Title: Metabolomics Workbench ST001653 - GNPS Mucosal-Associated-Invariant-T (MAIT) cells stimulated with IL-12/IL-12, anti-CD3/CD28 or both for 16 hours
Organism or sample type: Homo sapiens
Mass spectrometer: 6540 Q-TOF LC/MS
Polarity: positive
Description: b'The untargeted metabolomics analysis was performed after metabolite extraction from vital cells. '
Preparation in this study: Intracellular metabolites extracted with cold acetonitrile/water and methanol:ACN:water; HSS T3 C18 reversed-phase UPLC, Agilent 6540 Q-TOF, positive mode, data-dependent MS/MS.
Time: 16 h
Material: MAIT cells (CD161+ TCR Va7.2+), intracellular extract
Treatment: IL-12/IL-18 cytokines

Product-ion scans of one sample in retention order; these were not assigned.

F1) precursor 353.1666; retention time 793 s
m/z       intensité
-------------------
100.037   0.401
128.052   0.335
136.072   0.836
145.016   0.919
145.027   0.805
160.040   0.295
162.052   0.951
169.022   0.549
184.065   0.521
193.084   0.662
195.111   1.000
199.894   0.480
205.997   0.753
237.106   0.295
261.151   0.352
263.124   0.388
279.121   0.582
297.150   0.296
309.161   0.272
310.169   0.235
323.182   0.495
337.162   0.492

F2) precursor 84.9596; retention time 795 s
m/z       intensité
-------------------
84.959    1.000
84.998    0.049

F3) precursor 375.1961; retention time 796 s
m/z       intensité
-------------------
80.948    0.249
136.060   0.147
146.814   0.054
160.921   0.198
173.044   0.089
173.078   0.176
208.038   0.058
213.204   0.207
225.067   0.225
240.113   0.266
243.819   0.136
258.166   0.196
279.081   0.083
279.119   0.143
299.832   0.424
306.857   0.180
317.191   0.167
330.732   0.071
341.241   0.083
357.201   0.246
360.966   0.137
375.196   1.000

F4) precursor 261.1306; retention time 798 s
m/z       intensité
-------------------
84.960    0.312
84.998    0.020
91.119    0.027
129.009   0.016
137.898   0.048
146.914   0.145
175.107   0.100
179.142   0.088
181.099   0.034
181.118   0.043
189.023   0.020
201.124   0.124
205.112   0.132
209.931   0.122
209.968   0.013
217.045   0.090
261.131   1.000

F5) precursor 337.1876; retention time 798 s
m/z       intensité
-------------------
68.048    1.000
111.078   0.256
123.040   0.223
137.026   0.502
140.143   0.426
142.027   0.178
155.084   0.295
165.917   0.659
195.061   0.262
195.929   0.213
222.075   0.354
223.093   0.307
251.122   0.457
261.117   0.708
267.119   0.598
279.120   0.761
280.127   0.292
305.169   0.961
306.824   0.423
319.188   0.577
320.164   0.265
320.232   0.180

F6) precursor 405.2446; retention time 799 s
m/z       intensité
-------------------
61.947    0.027
80.949    0.013
89.007    0.009
134.160   0.018
160.178   0.045
181.078   0.056
182.018   0.010
195.067   0.032
216.060   0.058
251.130   0.039
259.102   0.046
284.846   0.045
309.112   0.034
319.889   0.051
326.873   0.044
343.145   0.024
346.655   0.011
349.155   0.008
389.150   0.020
405.246   1.000

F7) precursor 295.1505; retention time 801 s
m/z       intensité
-------------------
85.114    0.230
96.080    0.496
123.041   1.000
136.077   0.540
137.058   0.042
145.049   0.155
154.179   0.053
166.951   0.050
183.097   0.565
210.080   0.411
210.108   0.095
235.099   0.368
235.136   0.069
240.154   0.175
243.907   0.132
279.158   0.130
295.149   0.897

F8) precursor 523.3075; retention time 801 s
m/z       intensité
-------------------
97.063    0.055
102.092   0.072
136.045   0.029
157.100   0.042
173.020   0.050
282.950   0.032
308.914   0.043
325.160   0.071
349.160   0.072
417.218   0.120
417.806   0.012
418.234   0.294
418.782   0.022
419.236   0.114
419.433   0.015
433.510   0.012
440.807   0.065
454.845   0.023
455.176   0.057
489.910   0.030
492.248   0.141
523.312   1.000

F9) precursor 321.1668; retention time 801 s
m/z       intensité
-------------------
60.079    0.686
123.041   0.675
139.085   0.791
161.059   0.201
161.074   0.234
161.996   0.141
162.136   0.239
171.010   0.506
180.087   0.811
193.082   0.501
194.986   0.238
216.019   0.202
217.105   0.220
235.129   0.176
236.894   0.255
253.146   0.127
254.115   0.954
265.945   0.310
277.072   0.950
277.138   0.234
304.264   0.149
321.163   1.000

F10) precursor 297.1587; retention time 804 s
m/z       intensité
-------------------
70.073    1.000
70.090    0.150
76.995    0.148
81.031    0.763
97.967    0.829
107.044   0.370
117.978   0.120
132.042   0.951
132.073   0.113
140.917   0.828
146.894   0.096
158.104   0.416
165.915   0.191
181.015   0.890
181.095   0.097
197.833   0.136
219.101   0.563
223.850   0.129
239.123   0.575
265.140   0.766
266.135   0.824
267.152   0.485

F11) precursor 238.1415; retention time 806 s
m/z       intensité
-------------------
73.911    0.048
85.096    0.152
113.907   0.459
123.118   1.000
124.937   0.347
194.877   0.445
198.183   0.867
198.224   0.066
198.248   0.061
203.128   0.074
205.965   0.225
238.140   0.262

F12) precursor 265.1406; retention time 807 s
m/z       intensité
-------------------
66.984    0.125
73.063    0.853
74.060    0.955
74.095    0.047
84.958    0.230
86.954    0.301
137.057   0.514
179.103   0.393
207.098   0.373
231.131   0.546
233.781   0.071
246.901   0.090
265.141   1.000

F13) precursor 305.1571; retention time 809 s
m/z       intensité
-------------------
72.083    0.072
104.988   0.065
137.098   0.098
150.039   0.027
150.067   0.086
169.072   0.035
181.016   0.039
192.887   0.016
201.086   0.064
208.098   0.095
234.886   0.023
238.089   0.030
238.180   0.018
239.099   0.040
245.112   0.120
249.104   0.050
275.117   0.024
281.004   0.019
287.121   0.091
289.103   0.024
291.295   0.013
305.155   1.000

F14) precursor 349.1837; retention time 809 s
m/z       intensité
-------------------
66.018    0.177
82.944    0.162
90.978    0.296
112.991   0.024
120.153   0.029
121.099   0.102
170.944   0.024
197.076   0.186
203.225   0.141
214.916   0.112
229.128   0.225
241.040   0.081
248.151   0.098
259.127   0.091
275.160   0.120
277.103   0.103
289.100   0.181
290.890   0.093
291.159   0.142
305.056   0.021
333.160   0.024
349.181   1.000

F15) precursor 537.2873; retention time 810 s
m/z       intensité
-------------------
129.985   0.036
184.165   0.027
223.094   0.185
223.123   0.045
229.062   0.021
240.931   0.059
290.797   0.138
290.837   0.025
292.124   0.099
292.169   0.015
391.925   0.091
403.041   0.061
413.770   0.140
439.492   0.027
453.040   0.041
454.835   0.106
465.262   0.068
472.086   0.044
475.868   0.066
477.104   0.079
517.280   0.179
537.288   1.000

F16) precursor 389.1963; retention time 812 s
m/z       intensité
-------------------
80.948    0.284
89.060    0.190
93.006    0.035
98.035    0.294
124.937   0.318
129.038   0.320
134.835   0.099
147.009   0.274
165.049   0.189
199.144   0.406
206.863   0.081
237.073   0.061
245.130   0.213
257.173   0.452
257.219   0.056
273.951   0.231
276.137   0.057
293.783   0.059
317.151   0.160
357.186   0.120
359.202   0.080
389.193   1.000

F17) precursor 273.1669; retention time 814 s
m/z       intensité
-------------------
85.025    0.052
101.916   0.011
111.910   0.029
123.029   0.096
123.054   0.010
152.994   0.094
166.095   0.222
166.153   0.014
166.868   0.069
172.862   0.089
186.940   0.168
186.997   0.013
201.887   0.108
201.909   0.053
210.111   0.029
213.146   0.042
231.919   0.068
236.946   0.014
273.167   1.000

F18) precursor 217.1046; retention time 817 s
m/z       intensité
-------------------
67.983    0.105
96.960    1.000
96.996    0.089
130.075   0.663
130.106   0.056
144.939   0.710
144.975   0.072
144.991   0.049
161.096   0.323
172.930   0.248
200.954   0.358
200.991   0.040
217.103   0.791

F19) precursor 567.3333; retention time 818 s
m/z       intensité
-------------------
80.946    0.027
226.948   0.031
233.186   0.023
259.096   0.062
267.152   0.116
275.161   0.047
341.070   0.065
374.997   0.034
376.771   0.053
398.870   0.023
420.049   0.031
428.744   0.027
431.992   0.050
464.992   0.016
468.673   0.025
481.773   0.032
500.756   0.028
513.088   0.055
528.964   0.019
532.908   0.074
535.286   0.041
567.333   1.000

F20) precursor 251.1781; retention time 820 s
m/z       intensité
-------------------
73.063    0.287
82.978    0.318
89.059    1.000
89.088    0.073
91.062    0.321
101.049   0.432
109.098   0.126
111.078   0.164
136.872   0.361
136.911   0.048
150.133   0.081
152.130   0.061
173.091   0.177
176.000   0.083
176.878   0.092
195.243   0.078
200.940   0.079
209.084   0.267
238.754   0.046

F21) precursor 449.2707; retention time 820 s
m/z       intensité
-------------------
80.946    0.012
89.061    0.047
96.919    0.033
147.066   0.047
149.079   0.017
156.948   0.016
177.101   0.020
241.191   0.015
258.913   0.024
268.264   0.034
270.801   0.059
286.065   0.039
334.164   0.026
349.693   0.028
357.701   0.011
389.893   0.047
404.294   0.025
407.252   0.032
419.202   0.025
449.271   1.000

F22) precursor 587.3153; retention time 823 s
m/z       intensité
-------------------
80.946    0.160
125.920   0.068
200.059   0.364
216.124   1.000
243.939   0.293
286.146   0.125
334.840   0.491
345.021   0.260
373.197   0.134
394.885   0.486
421.126   0.216
425.723   0.293
439.763   0.166
457.897   0.219
514.720   0.638
514.827   0.055
532.045   0.197
532.536   0.106
541.316   0.146
563.104   0.293
583.735   0.063
587.312   0.898

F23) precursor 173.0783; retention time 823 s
m/z       intensité
-------------------
67.935    0.492
77.938    0.080
84.958    0.596
85.065    1.000
85.111    0.067
86.953    0.498
86.993    0.041
93.967    0.822
93.996    0.080
96.961    0.509
100.935   0.084
101.939   0.443
113.964   0.493
134.863   0.053
150.030   0.054
153.018   0.774
153.054   0.085

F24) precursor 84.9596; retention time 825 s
m/z       intensité
-------------------
63.926    0.186
69.069    1.000
69.104    0.048
73.115    0.426
73.133    0.061

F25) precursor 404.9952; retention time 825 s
m/z       intensité
-------------------
80.947    0.826
86.096    0.127
98.920    0.365
99.082    0.263
102.979   0.494
196.143   0.428
219.013   0.674
250.175   0.198
250.992   0.522
252.979   0.564
253.819   0.270
258.039   0.184
263.197   0.116
296.228   0.152
343.852   0.103
347.165   0.368
347.765   0.389
357.170   0.259
361.169   0.259
363.211   0.243
376.208   0.311
404.995   1.000

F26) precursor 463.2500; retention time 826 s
m/z       intensité
-------------------
109.097   0.111
112.047   0.082
133.096   0.091
206.858   0.034
223.092   0.036
262.178   0.054
289.162   0.071
303.111   0.067
309.071   0.125
313.096   0.068
336.952   0.044
338.869   0.048
338.923   0.067
356.812   0.112
360.768   0.068
367.121   0.147
403.724   0.058
405.245   0.091
430.451   0.033
445.142   0.075
445.251   0.056
463.250   1.000

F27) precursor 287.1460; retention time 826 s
m/z       intensité
-------------------
60.043    0.346
68.982    0.138
88.977    0.303
90.974    0.443
91.016    0.023
96.041    0.290
160.935   0.029
193.055   0.329
193.114   0.029
210.988   0.042
212.163   0.328
212.206   0.037
215.011   0.304
215.049   0.044
239.050   0.285
245.218   0.090
254.918   0.271
255.153   0.235
255.187   0.032
264.282   0.102
270.204   0.253
287.150   1.000

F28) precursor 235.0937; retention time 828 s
m/z       intensité
-------------------
74.929    0.830
77.040    0.123
84.961    0.515
86.098    0.475
109.105   0.598
110.878   0.062
131.086   1.000
132.986   0.187
138.176   0.082
145.140   0.065
207.069   0.544
235.091   0.575

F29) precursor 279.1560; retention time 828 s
m/z       intensité
-------------------
100.956   0.465
100.980   0.080
106.087   0.380
125.019   0.231
160.880   0.669
160.918   0.044
160.938   0.051
175.111   0.805
181.803   0.069
201.861   0.154
203.110   0.977
221.114   0.875
222.118   0.455
222.137   0.648
223.123   0.082
235.094   0.590
258.186   0.056
279.155   1.000

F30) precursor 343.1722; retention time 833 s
m/z       intensité
-------------------
69.878    0.012
95.046    0.049
113.003   0.140
133.085   0.140
145.049   0.106
151.068   0.034
173.080   0.065
186.857   0.120
208.915   0.035
225.050   0.016
240.233   0.121
241.987   0.048
255.050   0.086
255.106   0.102
255.169   0.026
269.135   0.086
273.165   0.088
273.195   0.016
273.719   0.034
292.287   0.015
300.704   0.019
343.171   1.000
